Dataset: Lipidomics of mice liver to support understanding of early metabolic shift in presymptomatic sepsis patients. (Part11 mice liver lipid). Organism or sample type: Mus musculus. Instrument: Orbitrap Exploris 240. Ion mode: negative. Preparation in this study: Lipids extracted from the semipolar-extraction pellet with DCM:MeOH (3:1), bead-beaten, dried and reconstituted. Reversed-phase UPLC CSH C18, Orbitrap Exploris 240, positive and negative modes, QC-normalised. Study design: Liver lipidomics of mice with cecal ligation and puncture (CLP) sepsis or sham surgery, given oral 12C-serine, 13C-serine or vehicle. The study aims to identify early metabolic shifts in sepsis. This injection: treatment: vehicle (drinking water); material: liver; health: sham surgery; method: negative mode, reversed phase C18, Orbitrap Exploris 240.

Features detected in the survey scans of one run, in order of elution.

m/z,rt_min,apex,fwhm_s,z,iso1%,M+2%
549.070,1.52,4.5e5,4,1,37,21
581.958,1.52,2.3e5,4,1,31,61
493.069,1.55,5.2e5,3,1,38,26
609.037,1.56,7.7e5,4,1,41,25
655.062,1.56,3.9e5,5,1,53,39
371.066,1.56,3.0e5,4,1,35,24
554.346,1.59,3.0e5,5,1,28,-
436.283,1.61,1.6e5,4,1,30,-
681.096,1.64,4.1e5,3,1,57,42
639.050,1.66,3.1e5,7,-,-,-
466.294,1.66,2.3e5,4,1,20,-
299.026,1.66,1.7e5,7,1,21,14
567.088,1.67,1.3e6,4,1,47,33
655.062,1.67,4.4e5,4,1,48,44
521.082,1.67,3.5e5,4,1,46,31
691.953,1.67,2.9e5,3,1,53,104
701.982,1.67,1.5e5,3,1,48,68
637.052,1.71,8.1e5,7,1,53,-
533.040,1.72,3.7e5,3,1,34,21
205.840,1.75,1.5e5,27,-,-,-
606.038,1.76,1.5e5,10,1,50,30
596.010,1.78,4.7e5,10,1,50,57
445.079,1.80,6.7e5,4,1,29,-
491.998,1.80,4.0e5,4,1,30,44
440.027,1.80,3.1e5,4,1,38,18
481.969,1.80,2.9e5,4,1,32,74
502.027,1.80,2.4e5,4,1,32,21
523.056,1.80,2.0e5,3,1,37,18
371.066,1.81,2.7e5,7,-,-,-
563.069,1.81,2.4e5,4,1,45,29
207.837,1.81,1.6e5,27,-,-,-
607.077,1.82,9.5e5,5,1,52,36
447.063,1.82,2.5e5,5,1,41,26
626.002,1.82,2.3e5,4,1,49,56
655.976,1.87,3.4e5,3,1,49,63
221.842,1.87,2.0e5,29,-,-,-
219.845,1.89,3.0e5,30,-,-,-
256.955,1.90,1.4e6,31,-,-,-
493.242,1.90,7.1e5,6,1,27,7
228.960,1.90,2.3e5,29,-,-,-
636.349,1.91,6.6e5,4,1,38,8
221.025,1.91,5.8e5,17,-,-,-
698.320,1.91,5.4e5,5,1,35,9
299.002,1.91,4.4e5,18,1,9,-
766.306,1.91,3.2e5,5,1,40,-
346.018,1.91,2.5e5,7,1,13,-
558.333,1.91,2.2e5,4,1,31,35
204.974,1.91,2.1e5,27,-,-,-
508.341,1.91,1.9e5,4,1,32,-
252.996,1.91,1.8e5,7,-,-,-
620.324,1.91,1.8e5,5,1,33,-
704.337,1.91,1.7e5,5,1,34,-
254.957,1.91,1.5e5,25,-,-,-
341.049,1.92,4.3e5,30,1,14,-
623.109,1.97,7.5e5,7,-,-,-
695.976,1.97,3.2e5,10,-,-,-
299.026,1.98,1.4e6,4,-,-,-
1160.164,1.98,1.0e6,6,-,-,-
371.066,1.98,9.5e5,5,1,32,21
719.091,1.98,5.6e5,9,1,74,50
722.008,1.98,5.5e5,7,1,41,27
675.025,1.98,5.3e5,6,1,33,65
507.121,1.98,5.3e5,3,-,-,-
594.378,1.98,4.7e5,4,-,-,-
1165.161,1.98,4.2e5,6,1,51,-
619.058,1.98,3.5e5,5,-,-,-
560.135,1.98,3.2e5,4,-,-,-
694.112,1.98,2.1e5,7,-,-,-
203.087,2.00,1.2e6,5,-,-,-
664.059,2.00,1.1e6,5,1,53,41
625.104,2.00,9.8e5,6,1,47,33
681.024,2.00,7.4e5,5,-,-,-
697.019,2.00,5.2e5,5,1,68,52
635.059,2.00,5.2e5,5,1,57,-
285.065,2.00,4.4e5,4,-,-,-
730.039,2.00,3.8e5,6,-,-,-
617.115,2.00,3.7e5,4,-,-,-
615.119,2.00,3.3e5,5,-,-,-
317.072,2.00,2.7e5,4,-,-,-
227.494,2.00,2.7e5,5,-,-,-
300.026,2.00,2.6e5,3,-,-,-
620.056,2.00,2.4e5,5,-,-,-
315.058,2.00,2.3e5,3,-,-,-
447.063,2.00,2.1e5,5,-,-,-
377.273,2.00,1.6e5,8,-,-,-
607.137,2.01,1.3e6,4,1,56,38
695.109,2.01,1.2e6,5,1,51,28
298.046,2.01,1.0e6,4,-,-,-
548.297,2.01,9.8e5,4,1,38,-
610.267,2.01,9.6e5,4,1,32,-
299.044,2.01,7.9e5,4,-,-,-
201.071,2.01,7.6e5,3,-,-,-
667.115,2.01,7.3e5,6,1,44,42
679.024,2.01,6.1e5,5,-,-,-
203.074,2.01,5.8e5,5,-,-,-
680.024,2.01,5.7e5,4,-,-,-
682.023,2.01,5.6e5,3,1,47,-
678.025,2.01,4.8e5,5,-,-,-
616.283,2.01,4.8e5,3,-,-,-
695.021,2.01,4.6e5,5,-,-,-
693.134,2.01,4.3e5,4,-,-,-
696.020,2.01,3.9e5,4,-,-,-
649.089,2.01,3.6e5,6,1,51,-
606.140,2.01,3.6e5,4,-,-,-
694.221,2.01,3.6e5,3,-,-,-
722.091,2.01,2.9e5,5,-,-,-
431.033,2.01,2.8e5,5,-,-,-
694.023,2.01,2.8e5,4,-,-,-
665.993,2.01,2.8e5,8,-,-,-
616.119,2.01,2.3e5,5,-,-,-
578.276,2.01,2.2e5,4,-,-,-
753.066,2.01,1.9e5,5,-,-,-
627.029,2.01,1.8e5,6,-,-,-
1116.245,2.01,1.8e5,5,-,-,-
373.045,2.01,1.5e5,6,-,-,-
1162.162,2.02,1.4e6,6,1,74,51
359.083,2.02,5.3e5,5,-,-,-
678.254,2.02,5.0e5,4,-,-,-
618.058,2.02,4.4e5,5,-,-,-
624.109,2.02,3.5e5,7,-,-,-
625.031,2.02,3.3e5,5,-,-,-
708.018,2.02,3.1e5,6,-,-,-
707.019,2.02,2.6e5,7,-,-,-
691.021,2.02,2.5e5,5,-,-,-
686.003,2.02,1.7e5,10,-,-,-
720.010,2.03,6.4e5,7,1,67,-
933.337,2.03,4.3e5,3,1,87,-
709.019,2.03,3.0e5,8,1,61,61
523.062,2.04,4.6e5,5,-,-,-
889.370,2.04,4.1e5,3,1,84,48
697.974,2.04,3.7e5,10,-,-,-
731.040,2.04,3.5e5,3,-,-,-
524.062,2.04,2.7e5,3,-,-,-
668.033,2.04,2.4e5,3,-,-,-
658.004,2.04,2.3e5,8,-,-,-
665.154,2.04,1.6e5,3,-,-,-
663.995,2.05,9.7e5,10,1,47,-
693.034,2.05,2.2e5,10,-,-,-
706.018,2.05,1.7e5,8,-,-,-
685.074,2.06,1.8e5,4,-,-,-
699.971,2.06,1.7e5,5,1,56,-
683.005,2.07,4.0e5,5,1,64,89
683.078,2.07,2.8e5,3,-,-,-
637.052,2.08,5.3e5,5,1,51,35
506.325,2.08,3.0e5,4,1,27,-
664.082,2.08,2.2e5,3,1,61,42
711.071,2.09,2.1e5,5,-,-,-
712.071,2.09,1.6e5,3,-,-,-
577.084,2.10,1.1e6,4,1,45,30
341.049,2.10,2.5e5,5,-,-,-
587.978,2.10,1.6e5,3,-,-,-
210.950,2.12,9.4e5,7,-,-,-
219.845,2.12,2.5e5,5,-,-,-
596.009,2.12,1.8e5,3,1,51,73
299.002,2.13,3.2e5,6,-,-,-
497.092,2.13,2.2e5,3,-,-,-
513.117,2.13,1.5e5,7,-,-,-
499.090,2.13,1.5e5,3,1,34,-
493.242,2.14,5.4e5,13,1,24,-
221.025,2.14,3.6e5,14,1,10,-
671.099,2.14,2.1e5,3,-,-,-
346.018,2.14,2.0e5,12,-,-,-
517.240,2.14,1.9e5,7,-,-,-
477.141,2.14,1.8e5,7,1,24,-
489.245,2.14,1.5e5,7,-,-,-
464.163,2.15,4.3e5,5,1,24,-
523.060,2.15,2.3e5,5,-,-,-
301.023,2.15,1.6e5,8,-,-,-
417.244,2.16,8.4e5,5,1,22,-
447.064,2.16,4.2e5,5,1,44,27
311.169,2.16,4.0e5,5,1,18,-
429.195,2.16,3.6e5,3,1,20,-
421.226,2.16,3.5e5,5,1,22,-
373.045,2.16,3.4e5,5,1,29,17
339.200,2.16,2.3e5,5,1,20,-
248.900,2.16,2.2e5,8,-,-,-
474.192,2.16,2.1e5,5,1,32,-
297.153,2.16,2.0e5,5,1,19,-
683.505,2.16,1.9e5,3,-,-,-
431.032,2.16,1.9e5,5,1,41,31
731.507,2.16,1.8e5,5,1,44,-
805.396,2.16,1.7e5,4,1,62,41
277.184,2.16,1.6e5,5,-,-,-
265.148,2.16,1.6e5,4,-,-,-
357.014,2.16,1.5e5,5,-,-,-
310.870,2.16,1.5e5,14,-,-,-
604.150,2.16,1.5e5,5,1,27,-
378.918,2.16,1.5e5,14,-,-,-
666.536,2.17,7.9e5,3,-,-,-
495.221,2.17,5.2e5,5,1,25,7
224.027,2.17,4.5e5,5,1,9,7
325.184,2.17,3.7e5,5,1,19,-
225.025,2.17,3.2e5,5,-,-,-
513.226,2.17,2.7e5,5,1,22,-
801.400,2.17,2.1e5,3,1,54,109
508.876,2.17,2.0e5,22,-,-,-
429.266,2.17,1.8e5,5,1,26,-
575.196,2.17,1.6e5,5,-,-,-
207.976,2.18,1.6e5,14,-,-,-
466.160,2.18,1.5e5,5,1,22,-
303.233,2.20,1.1e6,4,1,24,-
490.111,2.20,6.3e5,7,1,21,91
494.105,2.20,1.9e5,5,-,-,-
458.128,2.20,1.6e5,6,1,22,-
584.078,2.21,6.1e5,3,1,49,33
465.207,2.21,3.2e5,4,1,25,-
432.161,2.21,2.8e5,3,1,29,-
300.026,2.21,2.3e5,8,-,-,-
310.931,2.21,2.0e5,55,-,-,-
437.212,2.21,1.5e5,4,-,-,-
403.158,2.21,1.5e5,4,1,42,-
631.135,2.21,1.5e5,3,-,-,-
1043.171,2.21,1.5e5,3,-,-,-
299.026,2.22,1.2e6,8,-,-,-
655.061,2.22,4.7e5,3,1,57,39
655.976,2.22,4.7e5,3,1,59,62
515.190,2.22,3.5e5,3,1,25,-
670.029,2.22,2.9e5,7,1,53,59
299.002,2.22,2.8e5,7,-,-,-
464.074,2.22,1.9e5,3,-,-,-
666.005,2.22,1.9e5,4,-,-,-
609.056,2.22,1.8e5,3,1,42,-
466.071,2.22,1.5e5,4,-,-,-
895.286,2.22,1.5e5,2,-,-,-
591.118,2.23,7.5e5,3,1,38,19
623.089,2.23,5.1e5,3,1,52,29
645.947,2.23,3.1e5,3,1,42,100
711.072,2.23,2.5e5,6,1,50,38
256.955,2.26,8.8e5,9,-,-,-
785.092,2.26,6.7e5,4,1,60,-
805.992,2.26,4.9e5,3,1,65,76
707.076,2.26,4.7e5,4,1,64,75
734.095,2.26,3.7e5,4,1,70,45
660.000,2.26,2.4e5,5,1,49,92
341.049,2.27,2.9e5,6,1,13,-
797.962,2.27,2.8e5,4,1,47,45
795.964,2.27,2.3e5,4,1,67,-
759.074,2.27,1.6e5,3,1,68,57
653.080,2.28,1.1e6,3,1,60,34
683.058,2.28,8.2e5,4,1,52,40
447.064,2.28,7.7e5,6,-,-,-
219.845,2.28,2.5e5,7,-,-,-
672.003,2.28,2.4e5,3,1,52,71
449.061,2.28,1.8e5,4,-,-,-
663.973,2.28,1.8e5,3,-,-,-
221.842,2.28,1.6e5,7,-,-,-
573.090,2.28,1.5e5,3,1,47,-
582.377,2.30,1.5e5,3,-,-,-
599.008,2.32,1.1e6,7,1,59,-
645.072,2.32,8.6e5,4,-,-,-
590.063,2.32,7.9e5,4,-,-,-
608.986,2.32,5.5e5,5,-,-,-
372.901,2.32,4.1e5,24,-,-,-
589.975,2.33,1.5e6,6,1,60,-
947.196,2.33,1.3e6,3,1,91,77
623.001,2.33,4.6e5,3,-,-,-
533.118,2.34,1.3e6,5,1,56,-
371.065,2.34,9.7e5,4,-,-,-
632.999,2.34,5.2e5,5,-,-,-
610.985,2.34,5.2e5,5,-,-,-
502.859,2.34,4.5e5,6,-,-,-
201.071,2.36,1.1e6,5,-,-,-
627.068,2.36,1.0e6,5,1,57,-
227.494,2.36,7.1e5,5,-,-,-
591.137,2.36,6.9e5,7,-,-,-
621.001,2.36,5.0e5,5,-,-,-
521.083,2.39,3.1e5,3,-,-,-
313.078,2.39,2.3e5,5,-,-,-
707.075,2.40,6.5e5,3,1,52,77
785.092,2.40,6.2e5,3,-,-,-
787.066,2.41,1.0e6,4,1,69,52
445.084,2.41,4.9e5,3,-,-,-
637.142,2.41,3.6e5,3,-,-,-
795.964,2.41,2.7e5,3,-,-,-
858.326,2.41,1.9e5,2,-,-,-
683.056,2.41,1.7e5,3,-,-,-
805.993,2.41,1.7e5,3,-,-,-
595.095,2.42,1.3e6,4,1,44,34
631.985,2.42,9.5e5,3,1,45,92
670.028,2.42,7.9e5,4,1,50,64
642.015,2.42,6.8e5,4,1,47,64
373.045,2.42,5.4e5,4,1,38,-
680.057,2.42,3.3e5,3,1,44,-
623.955,2.42,2.9e5,3,-,-,-
635.979,2.42,2.7e5,3,-,-,-
571.111,2.42,2.6e5,4,-,-,-
797.962,2.42,2.5e5,3,1,59,-
652.044,2.42,1.9e5,4,-,-,-
807.991,2.42,1.8e5,3,-,-,-
659.999,2.43,5.1e5,4,1,59,106
621.957,2.43,2.4e5,3,-,-,-
548.093,2.43,2.0e5,7,-,-,-
663.995,2.43,1.9e5,3,-,-,-
607.061,2.44,1.5e5,3,-,-,-
547.092,2.50,4.8e5,5,-,-,-
681.096,2.53,1.7e5,5,1,43,32
219.845,2.54,3.9e5,27,-,-,-
711.071,2.54,3.0e5,11,1,64,45
207.837,2.54,2.1e5,25,-,-,-
205.840,2.54,2.1e5,26,-,-,-
215.868,2.54,1.6e5,27,-,-,-
607.059,2.59,1.3e6,4,1,44,28
625.984,2.59,1.6e5,4,1,38,53
615.955,2.59,1.5e5,4,1,50,98
579.062,2.59,1.5e5,3,1,48,38
547.092,2.62,3.7e5,5,1,39,-
228.960,2.62,1.5e5,28,-,-,-
670.028,2.64,3.0e5,5,1,46,66
671.099,2.66,2.4e5,4,1,55,43
465.304,2.68,3.7e5,5,1,30,-
547.092,2.77,2.1e5,4,1,36,-
670.028,2.79,4.4e5,5,1,58,75
680.057,2.79,2.1e5,5,1,50,35
659.999,2.79,2.1e5,6,1,66,95
596.393,2.79,1.6e5,5,1,33,-
210.950,2.81,1.0e6,28,-,-,-
256.955,2.81,9.1e5,29,-,-,-
221.025,2.81,3.4e5,29,-,-,-
493.242,2.81,3.4e5,30,1,29,8
221.842,2.81,2.3e5,27,-,-,-
299.002,2.82,3.0e5,28,-,-,-
204.974,2.82,1.5e5,26,-,-,-
341.049,2.83,3.3e5,27,-,-,-
711.070,2.84,2.0e5,4,1,57,37
757.025,2.87,3.8e5,3,-,-,-
754.077,2.88,1.4e6,10,-,-,-
756.076,2.88,7.8e5,9,-,-,-
771.992,2.88,4.2e5,9,-,-,-
758.026,2.88,3.2e5,3,-,-,-
1313.199,2.89,5.2e5,7,1,59,-
759.022,2.89,4.8e5,8,-,-,-
773.990,2.89,2.4e5,3,-,-,-
775.105,2.90,1.5e6,8,1,51,-
635.150,2.90,1.0e6,5,-,-,-
650.126,2.90,7.8e5,6,-,-,-
203.074,2.90,7.1e5,6,-,-,-
508.876,2.90,5.5e5,5,-,-,-
796.028,2.90,4.2e5,8,-,-,-
769.038,2.90,4.1e5,8,-,-,-
769.995,2.90,4.1e5,8,-,-,-
770.037,2.90,3.8e5,7,-,-,-
201.071,2.91,1.1e6,4,-,-,-
433.102,2.91,9.2e5,4,1,32,-
317.072,2.91,8.4e5,5,-,-,-
755.041,2.91,6.4e5,6,1,63,-
793.110,2.91,6.2e5,8,1,60,-
709.078,2.91,6.0e5,5,-,-,-
753.043,2.91,5.7e5,5,1,58,-
771.038,2.91,5.5e5,6,1,54,-
752.043,2.91,5.2e5,5,-,-,-
739.083,2.91,5.2e5,5,-,-,-
434.871,2.91,4.9e5,10,-,-,-
749.044,2.91,4.6e5,8,-,-,-
769.129,2.91,4.4e5,8,-,-,-
227.495,2.91,4.2e5,5,-,-,-
741.135,2.91,4.0e5,9,-,-,-
285.065,2.91,3.6e5,4,-,-,-
638.834,2.91,3.2e5,8,-,-,-
740.013,2.91,3.0e5,10,-,-,-
636.150,2.92,7.7e5,5,1,53,-
570.846,2.92,7.0e5,5,-,-,-
680.158,2.92,6.8e5,5,-,-,-
794.030,2.92,5.5e5,9,-,-,-
507.121,2.92,4.6e5,8,-,-,-
770.130,2.92,4.5e5,8,-,-,-
751.044,2.92,4.1e5,5,-,-,-
689.137,2.92,3.6e5,7,-,-,-
248.900,2.92,2.8e5,7,-,-,-
690.138,2.92,2.8e5,6,-,-,-
783.039,2.92,2.5e5,10,-,-,-
1308.202,2.93,1.1e6,7,1,95,-
777.103,2.93,8.6e5,8,1,44,-
697.127,2.93,6.9e5,8,1,48,91
359.083,2.93,5.8e5,4,-,-,-
372.901,2.93,5.1e5,12,-,-,-
699.049,2.93,4.9e5,5,-,-,-
288.936,2.93,4.9e5,16,-,-,-
723.107,2.93,4.3e5,6,-,-,-
672.150,2.93,3.4e5,8,-,-,-
781.036,2.93,2.8e5,5,-,-,-
462.116,2.93,2.6e5,12,-,-,-
827.085,2.93,2.4e5,5,-,-,-
1310.201,2.94,1.4e6,8,1,90,59
745.117,2.95,1.3e6,5,1,67,44
730.119,2.95,8.7e5,8,-,-,-
755.078,2.95,7.8e5,10,-,-,-
700.124,2.95,4.9e5,8,-,-,-
655.068,2.96,6.1e5,5,1,46,38
773.990,2.96,2.9e5,3,-,-,-
768.044,2.96,2.5e5,8,-,-,-
758.028,2.97,2.6e5,4,-,-,-
738.098,2.97,2.6e5,3,-,-,-
749.113,2.97,2.5e5,4,-,-,-
795.031,2.97,2.1e5,3,-,-,-
863.086,2.97,1.7e5,2,-,-,-
782.038,2.97,1.5e5,6,-,-,-
991.419,2.98,3.6e5,3,1,94,71
767.155,2.98,1.7e5,3,-,-,-
711.069,2.99,7.2e5,8,1,62,42
729.995,2.99,1.5e5,5,-,-,-
